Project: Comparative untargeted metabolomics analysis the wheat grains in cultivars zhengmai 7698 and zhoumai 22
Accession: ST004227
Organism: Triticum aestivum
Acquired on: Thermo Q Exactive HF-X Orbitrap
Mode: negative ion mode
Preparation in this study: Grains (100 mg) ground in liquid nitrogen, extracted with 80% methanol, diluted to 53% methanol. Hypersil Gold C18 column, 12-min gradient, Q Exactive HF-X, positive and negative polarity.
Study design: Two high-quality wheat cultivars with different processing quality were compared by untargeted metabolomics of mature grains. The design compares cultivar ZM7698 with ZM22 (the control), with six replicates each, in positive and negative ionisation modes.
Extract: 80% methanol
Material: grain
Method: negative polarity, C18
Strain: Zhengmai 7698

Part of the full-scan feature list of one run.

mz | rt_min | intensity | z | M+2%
571.4977 | 10.02 | 5.5e6 | 1 | 29
1087.6400 | 10.02 | 4.9e6 | 1 | 23
686.5213 | 10.02 | 4.5e6 | - | -
299.2588 | 10.02 | 4.3e6 | 1 | -
668.6202 | 10.02 | 3.7e6 | 1 | -
1253.8855 | 10.02 | 3.1e6 | 1 | 40
477.1782 | 10.02 | 3.0e6 | 1 | -
497.3640 | 10.02 | 2.9e6 | 1 | -
678.6047 | 10.02 | 2.7e6 | 1 | -
1389.8622 | 10.02 | 1.9e6 | 1 | 32
405.1788 | 10.02 | 1.7e6 | - | -
1223.6139 | 10.02 | 1.7e6 | - | -
669.3287 | 10.02 | 1.6e6 | 1 | -
473.4366 | 10.02 | 1.3e6 | - | -
365.3055 | 10.02 | 1.2e6 | - | -
355.2858 | 10.02 | 1.1e6 | - | -
732.5274 | 10.02 | 1.1e6 | 1 | -
591.4097 | 10.02 | 1.0e6 | - | -
367.3218 | 10.04 | 2.1e6 | - | -
410.1946 | 10.04 | 1.7e6 | - | -
393.2129 | 10.04 | 1.4e6 | 1 | -
339.1888 | 10.04 | 1.1e6 | - | -
535.5209 | 10.05 | 2.7e6 | - | -
687.5243 | 10.05 | 1.7e6 | - | -
1125.3539 | 10.06 | 1.2e6 | 1 | -
121.0284 | 10.07 | 6.2e6 | - | -
313.2751 | 10.09 | 2.7e6 | 1 | -
1007.5893 | 10.09 | 2.2e6 | 1 | -
665.2927 | 10.09 | 1.8e6 | - | -
494.3253 | 10.10 | 1.5e6 | 1 | -
554.3467 | 10.11 | 3.1e6 | 1 | -
433.3324 | 10.12 | 1.3e6 | 1 | -
782.4962 | 10.13 | 8.0e6 | 1 | 13
850.4834 | 10.13 | 2.9e6 | - | -
592.3628 | 10.13 | 2.1e6 | 1 | -
469.2839 | 10.13 | 1.6e6 | - | -
503.2398 | 10.13 | 1.2e6 | - | -
435.2519 | 10.14 | 6.0e6 | 1 | -
485.3484 | 10.16 | 1.6e6 | 1 | -
378.9185 | 10.18 | 6.2e6 | - | -
368.3167 | 10.18 | 2.4e6 | 1 | -
494.9111 | 10.18 | 1.5e6 | - | -
935.5750 | 10.18 | 1.4e6 | 1 | -
402.3013 | 10.18 | 1.2e6 | - | -
335.2206 | 10.18 | 1.1e6 | - | -
267.2330 | 10.19 | 1.9e6 | 1 | -
369.2801 | 10.20 | 5.8e6 | 1 | -
582.8812 | 10.20 | 4.0e6 | 1 | -
589.9015 | 10.20 | 3.4e6 | - | -
981.5802 | 10.20 | 2.4e6 | 1 | 21
851.4867 | 10.20 | 1.3e6 | - | -
698.8737 | 10.20 | 1.0e6 | - | -
577.2764 | 10.21 | 3.9e6 | 1 | -
341.3062 | 10.21 | 2.3e6 | 1 | -
718.8563 | 10.21 | 2.0e6 | 1 | -
645.2640 | 10.21 | 1.6e6 | 1 | -
713.2521 | 10.21 | 1.1e6 | - | -
369.3006 | 10.23 | 2.0e6 | 1 | -
986.4578 | 10.23 | 1.2e6 | - | -
514.8934 | 10.24 | 4.4e6 | 1 | -
327.2906 | 10.24 | 3.3e6 | 1 | -
362.9409 | 10.24 | 1.6e6 | - | -
786.8435 | 10.24 | 1.4e6 | - | -
590.9024 | 10.24 | 1.3e6 | - | -
510.8816 | 10.25 | 2.7e6 | - | -
578.8692 | 10.25 | 2.4e6 | - | -
725.8769 | 10.25 | 1.5e6 | 1 | -
562.8988 | 10.25 | 1.4e6 | - | -
758.8673 | 10.25 | 1.3e6 | - | -
630.8865 | 10.25 | 1.3e6 | - | -
313.2387 | 10.25 | 1.2e6 | - | -
439.3220 | 10.25 | 1.1e6 | - | -
395.2782 | 10.25 | 1.1e6 | - | -
577.3748 | 10.25 | 1.0e6 | 1 | -
369.3375 | 10.26 | 3.1e6 | 1 | -
650.8688 | 10.27 | 2.9e6 | 1 | -
806.4963 | 10.28 | 8.0e6 | 1 | -
792.8610 | 10.28 | 7.3e6 | 1 | -
860.8481 | 10.28 | 4.2e6 | - | -
397.3322 | 10.28 | 3.6e6 | 1 | -
521.9138 | 10.28 | 3.4e6 | 1 | -
325.2749 | 10.28 | 3.3e6 | 1 | -
874.4837 | 10.28 | 2.8e6 | 1 | -
942.4709 | 10.28 | 2.0e6 | - | -
690.8800 | 10.28 | 1.5e6 | - | -
426.9234 | 10.28 | 1.4e6 | - | -
826.8548 | 10.28 | 1.2e6 | - | -
465.3200 | 10.28 | 1.0e6 | - | -
714.5370 | 10.28 | 1.0e6 | - | -
830.5925 | 10.29 | 5.1e6 | 1 | -
446.9061 | 10.29 | 4.5e6 | - | -
918.4708 | 10.29 | 2.1e6 | 1 | -
996.8227 | 10.29 | 1.6e6 | 1 | -
927.5231 | 10.29 | 1.4e6 | 1 | -
770.5709 | 10.29 | 1.2e6 | 1 | -
817.5149 | 10.29 | 1.0e6 | 1 | -
928.8359 | 10.30 | 2.6e6 | 1 | -
646.8572 | 10.30 | 1.8e6 | - | -
1010.4588 | 10.30 | 1.4e6 | 1 | 27
714.8450 | 10.30 | 1.1e6 | - | -
1064.8102 | 10.30 | 1.1e6 | - | -
453.9264 | 10.31 | 3.4e6 | 1 | -
568.3607 | 10.31 | 2.4e6 | 1 | -
551.3357 | 10.31 | 1.3e6 | - | -
943.4747 | 10.31 | 1.0e6 | - | -
567.3517 | 10.32 | 3.9e6 | - | -
423.2519 | 10.32 | 2.3e6 | 1 | -
473.3273 | 10.32 | 1.9e6 | - | -
635.3392 | 10.33 | 1.2e6 | 1 | -
443.3168 | 10.34 | 2.1e6 | 1 | -
343.2854 | 10.34 | 1.9e6 | 1 | -
1037.4818 | 10.34 | 1.1e6 | 1 | -
367.2466 | 10.35 | 2.5e6 | 1 | -
355.3220 | 10.35 | 2.3e6 | 1 | -
664.1613 | 10.36 | 2.1e6 | - | -
589.1534 | 10.36 | 1.6e6 | 1 | -
601.3131 | 10.36 | 1.2e6 | - | -
579.3306 | 10.37 | 4.0e6 | 1 | -
521.1659 | 10.37 | 1.5e6 | - | -
765.5163 | 10.38 | 1.3e6 | - | -
663.4136 | 10.38 | 1.2e6 | 1 | -
624.5576 | 10.38 | 1.1e6 | - | -
457.3326 | 10.39 | 5.2e6 | 1 | -
661.4692 | 10.39 | 4.8e6 | 1 | 11
668.6202 | 10.39 | 3.0e6 | 1 | -
1083.6270 | 10.39 | 2.6e6 | 1 | -
811.6783 | 10.39 | 2.5e6 | 1 | -
1157.8861 | 10.39 | 1.9e6 | 1 | -
1151.6146 | 10.39 | 1.7e6 | - | -
1225.8740 | 10.39 | 1.5e6 | 1 | -
413.3426 | 10.39 | 1.3e6 | - | -
788.5097 | 10.39 | 1.0e6 | - | -
680.6203 | 10.40 | 8.0e6 | 1 | 11
805.4053 | 10.40 | 6.0e6 | 1 | -
385.1909 | 10.40 | 5.7e6 | 1 | -
879.6656 | 10.40 | 4.5e6 | 1 | 18
947.6527 | 10.40 | 4.4e6 | 1 | 17
301.2384 | 10.40 | 4.2e6 | 1 | -
355.1583 | 10.40 | 4.1e6 | 1 | -
687.6304 | 10.40 | 2.1e6 | 1 | -
453.1786 | 10.40 | 2.0e6 | 1 | -
683.4738 | 10.40 | 1.6e6 | 1 | -
511.4736 | 10.40 | 1.2e6 | - | -
1219.6011 | 10.40 | 1.2e6 | 1 | -
1293.8622 | 10.40 | 1.2e6 | 1 | 47
369.2132 | 10.40 | 1.2e6 | 1 | -
637.5055 | 10.40 | 1.1e6 | 1 | -
1015.6399 | 10.41 | 3.1e6 | 1 | 21
313.1918 | 10.41 | 2.3e6 | 1 | 32
595.4258 | 10.41 | 1.6e6 | 1 | -
743.5426 | 10.41 | 1.2e6 | - | -
517.1538 | 10.41 | 1.2e6 | - | -
477.3949 | 10.42 | 7.5e6 | 1 | 6
528.1860 | 10.42 | 5.2e6 | 1 | -
873.3927 | 10.42 | 4.0e6 | 1 | 12
941.3801 | 10.42 | 2.8e6 | 1 | -
756.5994 | 10.42 | 2.5e6 | 1 | -
381.3375 | 10.42 | 1.3e6 | - | -
681.4591 | 10.42 | 1.1e6 | 1 | -
1009.3674 | 10.43 | 2.4e6 | 1 | -
711.5054 | 10.43 | 1.6e6 | - | -
1077.3555 | 10.43 | 1.3e6 | - | -
373.0451 | 10.43 | 1.2e6 | - | -
439.3217 | 10.43 | 1.0e6 | - | -
459.2132 | 10.44 | 7.3e6 | 1 | -
527.1998 | 10.44 | 1.3e6 | - | -
299.0261 | 10.44 | 1.2e6 | - | -
225.0074 | 10.44 | 1.0e6 | - | -
731.1452 | 10.45 | 6.0e6 | 1 | -
799.1331 | 10.45 | 5.1e6 | 1 | -
321.2106 | 10.45 | 4.1e6 | 1 | -
341.3061 | 10.45 | 2.8e6 | 1 | -
867.1200 | 10.45 | 2.5e6 | 1 | -
353.3061 | 10.45 | 1.8e6 | - | -
935.1072 | 10.45 | 1.7e6 | 1 | -
423.2908 | 10.45 | 1.6e6 | - | -
479.3744 | 10.45 | 1.3e6 | - | -
112.9864 | 10.46 | 1.8e6 | - | -
121.0283 | 10.47 | 5.9e6 | - | -
969.4938 | 10.48 | 3.6e6 | 1 | -
423.3094 | 10.48 | 3.0e6 | 1 | 51
944.4854 | 10.48 | 1.2e6 | - | -
1037.4815 | 10.49 | 2.5e6 | 1 | -
389.3061 | 10.50 | 5.7e6 | 1 | -
808.5115 | 10.50 | 4.2e6 | 1 | 20
780.4821 | 10.50 | 1.7e6 | 1 | -
1105.4690 | 10.50 | 1.7e6 | - | -
876.4979 | 10.50 | 1.5e6 | 1 | -
1173.4556 | 10.50 | 1.3e6 | - | -
541.2701 | 10.51 | 2.8e6 | 1 | -
112.9816 | 10.51 | 1.9e6 | - | -
248.9544 | 10.51 | 1.6e6 | - | -
653.5006 | 10.51 | 1.4e6 | 1 | -
391.3227 | 10.51 | 1.0e6 | - | -
403.3064 | 10.52 | 7.1e6 | 1 | -
313.0786 | 10.54 | 2.4e6 | 1 | -
166.0395 | 10.54 | 1.5e6 | - | -
459.3480 | 10.54 | 1.3e6 | 1 | -
181.9757 | 10.54 | 1.0e6 | - | -
563.3356 | 10.55 | 1.3e6 | - | -
1064.8115 | 10.55 | 1.2e6 | - | -
964.6306 | 10.55 | 1.1e6 | 1 | -
903.5189 | 10.56 | 3.3e6 | 1 | -
443.2474 | 10.57 | 5.3e6 | 1 | 13
508.3407 | 10.57 | 4.9e6 | 1 | -
325.2748 | 10.57 | 4.6e6 | 1 | -
359.1535 | 10.57 | 1.1e6 | - | -
636.3502 | 10.58 | 1.3e6 | 1 | -
393.2623 | 10.58 | 1.1e6 | - | -
740.5680 | 10.60 | 3.8e6 | 1 | 11
381.1741 | 10.60 | 1.3e6 | - | -
1137.7567 | 10.60 | 1.2e6 | 1 | 51
917.6222 | 10.60 | 1.2e6 | 1 | -
689.1736 | 10.61 | 7.8e6 | 1 | 7
757.1613 | 10.61 | 6.1e6 | 1 | -
585.4868 | 10.61 | 6.0e6 | 1 | 8
395.3530 | 10.61 | 5.9e6 | 1 | -
825.1491 | 10.61 | 5.0e6 | 1 | 9
653.4741 | 10.61 | 4.3e6 | 1 | 14
721.4625 | 10.61 | 4.1e6 | 1 | -
789.4493 | 10.61 | 3.7e6 | 1 | -
411.2065 | 10.61 | 3.5e6 | 1 | -
857.4366 | 10.61 | 3.0e6 | 1 | -
327.2541 | 10.61 | 2.8e6 | 1 | -
925.4249 | 10.61 | 2.3e6 | 1 | -
993.4115 | 10.61 | 2.1e6 | 1 | -
963.6265 | 10.61 | 2.1e6 | - | -
961.1228 | 10.61 | 1.8e6 | - | -
1061.3989 | 10.61 | 1.6e6 | 1 | -
765.5284 | 10.61 | 1.4e6 | - | -
786.5741 | 10.61 | 1.3e6 | 1 | -
479.1941 | 10.61 | 1.3e6 | - | -
615.1694 | 10.61 | 1.2e6 | - | -
339.2079 | 10.61 | 1.1e6 | - | -
893.1362 | 10.62 | 2.6e6 | 1 | -
547.1818 | 10.62 | 1.2e6 | - | -
497.2889 | 10.62 | 1.0e6 | - | -
892.5327 | 10.64 | 1.8e6 | 1 | -
407.2477 | 10.64 | 1.3e6 | - | -
1029.1100 | 10.64 | 1.1e6 | 1 | -
764.5244 | 10.65 | 3.0e6 | - | -
298.9429 | 10.66 | 1.4e6 | - | -
639.5575 | 10.68 | 2.4e6 | 1 | -
371.2955 | 10.69 | 5.6e6 | 1 | -
773.5885 | 10.69 | 3.9e6 | 1 | 20
341.3061 | 10.69 | 2.7e6 | 1 | -
687.5057 | 10.69 | 2.2e6 | 1 | -
461.3277 | 10.69 | 1.0e6 | - | -
661.4691 | 10.70 | 5.2e6 | 1 | 12
283.2643 | 10.70 | 3.9e6 | 1 | -
575.4109 | 10.70 | 3.3e6 | 1 | -
339.2904 | 10.70 | 3.1e6 | 1 | -
726.6259 | 10.70 | 1.6e6 | - | -
624.5577 | 10.70 | 1.4e6 | 1 | -
609.5581 | 10.70 | 1.3e6 | 1 | -
461.3637 | 10.70 | 1.1e6 | 1 | -
393.2778 | 10.71 | 4.1e6 | 1 | 33
253.2171 | 10.71 | 1.2e6 | - | -
337.2360 | 10.71 | 1.0e6 | - | -
591.4422 | 10.72 | 8.2e6 | 1 | 10
762.5742 | 10.72 | 4.1e6 | 1 | 13
700.4932 | 10.73 | 2.1e6 | 1 | -
367.3218 | 10.76 | 1.1e6 | - | -
313.2749 | 10.77 | 3.3e6 | 1 | -
576.4998 | 10.77 | 2.3e6 | 1 | -
623.4533 | 10.78 | 2.8e6 | 1 | -
851.5297 | 10.78 | 1.9e6 | 1 | -
622.5053 | 10.78 | 1.8e6 | 1 | -
913.5855 | 10.78 | 1.4e6 | 1 | -
534.3567 | 10.78 | 1.0e6 | 1 | -
791.5321 | 10.79 | 3.4e6 | 1 | 17
594.3780 | 10.79 | 2.3e6 | 1 | -
696.6151 | 10.79 | 1.6e6 | 1 | -
629.3851 | 10.79 | 1.5e6 | 1 | -
915.5998 | 10.82 | 2.2e6 | - | -
1039.4938 | 10.82 | 1.1e6 | - | -
899.4904 | 10.83 | 1.7e6 | 1 | -
971.5052 | 10.83 | 1.2e6 | 1 | -
351.3269 | 10.84 | 1.5e6 | 1 | -
541.1988 | 10.84 | 1.2e6 | - | -
269.2486 | 10.85 | 4.2e6 | 1 | -
969.4937 | 10.85 | 3.6e6 | - | -
1173.4556 | 10.85 | 1.5e6 | - | -
1038.4851 | 10.85 | 1.3e6 | - | -
609.1860 | 10.85 | 1.0e6 | - | -
337.2361 | 10.86 | 3.0e6 | 1 | -
307.2642 | 10.87 | 2.8e6 | - | -
238.9314 | 10.87 | 2.5e6 | - | -
375.2515 | 10.87 | 1.2e6 | - | -
353.3061 | 10.87 | 1.1e6 | - | -
814.6057 | 10.88 | 2.5e6 | 1 | -
593.4789 | 10.88 | 1.3e6 | - | -
248.9543 | 10.88 | 1.2e6 | - | -
1063.6517 | 10.89 | 2.1e6 | 1 | 25
327.2903 | 10.89 | 1.0e6 | - | -
417.2411 | 10.90 | 4.9e6 | 1 | -
442.8940 | 10.90 | 3.4e6 | - | -
292.9868 | 10.90 | 1.1e6 | - | -
768.5999 | 10.91 | 7.5e6 | 1 | 16
317.9512 | 10.91 | 4.8e6 | - | -
690.8793 | 10.91 | 3.2e6 | - | -
117.9275 | 10.91 | 2.2e6 | - | -
403.3832 | 10.91 | 2.2e6 | - | -
318.9520 | 10.91 | 2.1e6 | - | -
793.8641 | 10.91 | 2.1e6 | 1 | -
562.8987 | 10.91 | 2.0e6 | - | -
730.5036 | 10.91 | 2.0e6 | 1 | -
630.8861 | 10.91 | 1.7e6 | - | -
386.9396 | 10.91 | 1.6e6 | - | -
622.8918 | 10.91 | 1.5e6 | - | -
512.8786 | 10.91 | 1.2e6 | - | -
382.9252 | 10.91 | 1.2e6 | - | -
716.5240 | 10.92 | 6.9e6 | 1 | 10
411.3843 | 10.92 | 3.7e6 | 1 | -
996.8227 | 10.92 | 3.0e6 | 1 | -
457.4052 | 10.92 | 2.4e6 | - | -
698.8733 | 10.92 | 1.4e6 | - | -
974.7221 | 10.92 | 1.4e6 | 1 | -
308.9159 | 10.92 | 1.4e6 | - | -
458.4081 | 10.92 | 1.3e6 | - | -
743.5441 | 10.92 | 1.3e6 | - | -
863.7856 | 10.92 | 1.2e6 | 1 | -
658.8901 | 10.92 | 1.2e6 | - | -
360.9742 | 10.92 | 1.1e6 | - | -
536.8845 | 10.92 | 1.0e6 | - | -
758.8668 | 10.93 | 2.6e6 | 1 | -
743.4876 | 10.93 | 1.5e6 | 1 | -
738.1412 | 10.93 | 1.1e6 | - | -
860.8478 | 10.94 | 7.6e6 | 1 | 6
132.9224 | 10.94 | 7.6e6 | - | -
510.8815 | 10.94 | 3.6e6 | 1 | -
578.8691 | 10.94 | 3.4e6 | 1 | 34
771.5182 | 10.94 | 3.1e6 | 1 | 17
479.3562 | 10.94 | 3.0e6 | - | -
769.5036 | 10.94 | 2.2e6 | 1 | -
894.8416 | 10.94 | 1.7e6 | - | -
962.8287 | 10.94 | 1.4e6 | - | -
1132.7975 | 10.94 | 1.1e6 | - | -
471.3448 | 10.94 | 1.0e6 | - | -
793.3621 | 10.94 | 1.0e6 | - | -
928.8354 | 10.95 | 4.7e6 | 1 | -
657.8890 | 10.95 | 3.7e6 | - | -
116.9197 | 10.95 | 3.6e6 | - | -
505.4264 | 10.95 | 3.6e6 | 1 | -
646.8569 | 10.95 | 2.8e6 | - | -
419.3529 | 10.95 | 2.4e6 | 1 | -
826.8547 | 10.95 | 2.3e6 | - | -
1064.8103 | 10.95 | 2.0e6 | 1 | -
698.6308 | 10.95 | 1.9e6 | - | -
503.2832 | 10.95 | 1.6e6 | 1 | -
782.8319 | 10.95 | 1.5e6 | - | -
827.5817 | 10.95 | 1.4e6 | - | -
766.8601 | 10.95 | 1.2e6 | - | -
1214.4187 | 10.95 | 1.1e6 | 1 | -
726.8780 | 10.95 | 1.1e6 | - | -
444.8911 | 10.95 | 1.1e6 | - | -
648.8543 | 10.95 | 1.0e6 | - | -
714.8445 | 10.95 | 2.0e6 | - | -
131.9432 | 10.95 | 2.0e6 | - | -
426.9233 | 10.95 | 1.8e6 | - | -
376.9033 | 10.95 | 1.1e6 | - | -
397.3111 | 10.96 | 7.1e6 | 1 | -
623.4532 | 10.96 | 2.2e6 | 1 | -
113.9251 | 10.96 | 1.5e6 | - | -
114.9329 | 10.96 | 1.2e6 | - | -
489.2778 | 10.98 | 5.9e6 | 1 | -
605.4063 | 10.98 | 4.8e6 | 1 | 12
942.4708 | 10.98 | 4.6e6 | - | -
1010.4581 | 10.98 | 3.1e6 | 1 | 21
1078.4451 | 10.98 | 2.4e6 | 1 | -
494.9109 | 10.98 | 1.7e6 | - | -
248.9544 | 10.98 | 1.3e6 | - | -
283.1104 | 10.99 | 2.1e6 | - | -
874.4834 | 11.01 | 5.9e6 | 1 | 18
943.4739 | 11.01 | 2.1e6 | 1 | -
840.6575 | 11.02 | 3.8e6 | 1 | 18
454.9272 | 11.02 | 1.7e6 | - | -
1146.4327 | 11.03 | 1.6e6 | 1 | -
165.0548 | 11.03 | 1.4e6 | - | -
886.6632 | 11.03 | 1.2e6 | 1 | -
397.3322 | 11.05 | 1.0e6 | - | -
431.3529 | 11.06 | 1.5e6 | - | -
295.2641 | 11.06 | 1.2e6 | - | -
608.5266 | 11.07 | 1.9e6 | 1 | -
1029.5984 | 11.08 | 4.7e6 | 1 | -
393.3012 | 11.08 | 2.8e6 | 1 | -
661.5054 | 11.08 | 1.3e6 | 1 | -
1097.5850 | 11.08 | 1.2e6 | 1 | 21
1173.7613 | 11.09 | 3.2e6 | 1 | 38
489.3587 | 11.09 | 3.1e6 | 1 | -
955.6003 | 11.09 | 1.8e6 | 1 | 26
1001.6076 | 11.09 | 1.5e6 | 1 | -
819.5295 | 11.10 | 2.3e6 | 1 | 18
224.0269 | 11.12 | 2.0e6 | - | -
826.5273 | 11.12 | 1.5e6 | 1 | -
166.0396 | 11.12 | 1.0e6 | - | -
239.0595 | 11.13 | 5.6e6 | - | -
813.4910 | 11.14 | 1.0e6 | 1 | -
696.4700 | 11.16 | 4.1e6 | 1 | -
451.3410 | 11.16 | 1.8e6 | 1 | -
